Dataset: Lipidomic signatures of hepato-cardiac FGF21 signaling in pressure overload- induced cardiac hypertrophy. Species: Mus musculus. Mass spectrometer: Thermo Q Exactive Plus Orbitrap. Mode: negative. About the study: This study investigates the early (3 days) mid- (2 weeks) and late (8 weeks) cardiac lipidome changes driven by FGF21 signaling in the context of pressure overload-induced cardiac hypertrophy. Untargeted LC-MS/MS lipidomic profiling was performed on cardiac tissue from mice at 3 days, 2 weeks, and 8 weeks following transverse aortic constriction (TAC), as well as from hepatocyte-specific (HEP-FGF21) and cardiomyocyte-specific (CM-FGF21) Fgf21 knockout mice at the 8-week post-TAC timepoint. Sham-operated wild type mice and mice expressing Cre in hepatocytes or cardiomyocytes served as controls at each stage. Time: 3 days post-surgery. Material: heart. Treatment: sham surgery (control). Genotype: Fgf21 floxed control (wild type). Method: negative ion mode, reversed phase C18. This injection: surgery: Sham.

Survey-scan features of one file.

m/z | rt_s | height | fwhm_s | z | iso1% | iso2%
315.008 | 717 | 9.0e4 | 61 | - | - | -
836.620 | 717 | 7.2e4 | 19 | - | - | -
433.049 | 717 | 6.7e4 | 232 | - | - | -
754.568 | 719 | 9.3e4 | 15 | - | - | -
286.996 | 719 | 7.0e4 | 62 | - | - | -
499.041 | 719 | 6.4e4 | 26 | - | - | -
826.471 | 720 | 1.6e5 | 12 | - | - | -
174.998 | 720 | 7.1e4 | 111 | - | - | -
519.027 | 720 | 8.9e4 | 157 | - | - | -
983.541 | 720 | 7.4e4 | 27 | - | - | -
597.056 | 720 | 6.7e4 | 133 | - | - | -
284.997 | 721 | 7.8e4 | 279 | - | - | -
307.003 | 722 | 7.6e4 | 94 | - | - | -
729.554 | 722 | 1.2e5 | 12 | - | - | -
230.988 | 723 | 1.2e5 | 12 | - | - | -
827.474 | 723 | 1.1e5 | 11 | - | - | -
874.477 | 723 | 1.0e5 | 15 | - | - | -
427.022 | 723 | 7.9e4 | 11 | - | - | -
212.997 | 724 | 8.8e4 | 6 | - | - | -
340.860 | 724 | 1.3e5 | 41 | - | - | -
982.540 | 725 | 1.6e5 | 27 | - | - | -
772.588 | 725 | 1.1e5 | 11 | - | - | -
894.625 | 725 | 9.8e4 | 19 | - | - | -
822.581 | 725 | 9.3e4 | 29 | - | - | -
385.011 | 725 | 8.9e4 | 169 | - | - | -
365.005 | 725 | 8.6e4 | 23 | - | - | -
978.576 | 725 | 7.1e4 | 12 | 1 | 63 | -
900.596 | 726 | 1.4e5 | 30 | - | - | -
387.027 | 726 | 1.2e5 | 117 | - | - | -
245.004 | 726 | 9.9e4 | 14 | - | - | -
367.020 | 727 | 7.2e4 | 102 | - | - | -
981.539 | 727 | 2.8e5 | 28 | - | - | -
230.988 | 727 | 8.1e4 | 5 | - | - | -
946.586 | 728 | 1.5e5 | 27 | 1 | 64 | -
216.992 | 728 | 7.5e4 | 156 | - | - | -
515.052 | 728 | 6.7e4 | 223 | - | - | -
980.540 | 729 | 1.4e5 | 30 | - | - | -
192.989 | 729 | 1.1e5 | 252 | - | - | -
563.034 | 729 | 6.7e4 | 153 | - | - | -
901.599 | 729 | 6.4e4 | 28 | - | - | -
631.042 | 729 | 6.3e4 | 62 | - | - | -
321.018 | 730 | 9.2e4 | 139 | - | - | -
509.044 | 731 | 6.8e4 | 18 | - | - | -
245.004 | 733 | 8.8e4 | 10 | - | - | -
790.567 | 734 | 1.7e5 | 14 | - | - | -
678.530 | 734 | 1.7e5 | 11 | 1 | 40 | -
381.000 | 734 | 6.2e4 | 68 | - | - | -
220.984 | 735 | 7.4e4 | 168 | - | - | -
303.008 | 736 | 8.2e4 | 120 | - | - | -
627.533 | 736 | 2.5e5 | 11 | 1 | 43 | -
230.988 | 736 | 8.4e4 | 11 | - | - | -
205.009 | 737 | 8.2e4 | 189 | - | - | -
768.556 | 739 | 1.4e5 | 12 | 1 | 47 | -
212.997 | 739 | 9.6e4 | 18 | - | - | -
967.502 | 742 | 9.8e4 | 10 | 1 | 51 | -
301.956 | 743 | 1.5e5 | 50 | - | - | -
359.846 | 743 | 1.4e5 | 45 | - | - | -
844.587 | 743 | 1.0e5 | 12 | - | - | -
331.830 | 743 | 6.9e4 | 48 | - | - | -
245.004 | 745 | 7.8e4 | 6 | - | - | -
255.006 | 748 | 6.4e4 | 169 | - | - | -
222.884 | 749 | 1.0e5 | 5 | - | - | -
332.827 | 749 | 2.0e5 | 47 | - | - | -
187.106 | 750 | 1.1e5 | 84 | - | - | -
358.848 | 750 | 8.9e4 | 40 | - | - | -
230.988 | 750 | 7.3e4 | 3 | - | - | -
245.004 | 750 | 6.4e4 | 5 | - | - | -
219.832 | 751 | 1.7e5 | 42 | - | - | -
883.628 | 751 | 1.7e5 | 17 | 1 | 31 | -
212.997 | 751 | 1.1e5 | 11 | - | - | -
206.988 | 752 | 1.1e5 | 167 | - | - | -
183.916 | 753 | 7.1e4 | 40 | - | - | -
399.010 | 753 | 7.0e4 | 61 | - | - | -
245.004 | 754 | 7.9e4 | 5 | - | - | -
243.914 | 754 | 7.6e4 | 46 | - | - | -
764.561 | 756 | 6.4e4 | 16 | - | - | -
802.577 | 756 | 1.9e5 | 13 | 1 | 67 | 26
908.641 | 756 | 1.4e5 | 21 | 1 | 57 | -
183.855 | 757 | 7.4e4 | 23 | - | - | -
230.988 | 757 | 7.2e4 | 8 | - | - | -
367.004 | 757 | 6.9e4 | 53 | - | - | -
349.817 | 760 | 1.2e5 | 39 | - | - | -
283.782 | 760 | 9.4e4 | 33 | - | - | -
287.904 | 761 | 2.5e5 | 40 | - | - | -
402.882 | 761 | 1.1e5 | 37 | - | - | -
216.846 | 761 | 1.0e5 | 39 | - | - | -
322.798 | 761 | 1.0e5 | 41 | - | - | -
245.004 | 761 | 8.2e4 | 13 | - | - | -
229.861 | 763 | 1.6e5 | 39 | - | - | -
200.851 | 763 | 1.6e5 | 33 | - | - | -
288.904 | 763 | 7.1e4 | 35 | - | - | -
243.899 | 764 | 1.0e5 | 39 | - | - | -
260.899 | 764 | 7.2e4 | 38 | - | - | -
334.824 | 767 | 6.5e4 | 47 | - | - | -
446.804 | 767 | 7.2e4 | 31 | - | - | -
171.006 | 768 | 6.7e4 | 70 | - | - | -
324.795 | 768 | 6.6e4 | 35 | - | - | -
800.627 | 769 | 1.8e5 | 12 | 1 | 49 | -
704.546 | 770 | 7.1e4 | 11 | - | - | -
256.906 | 771 | 1.4e5 | 40 | - | - | -
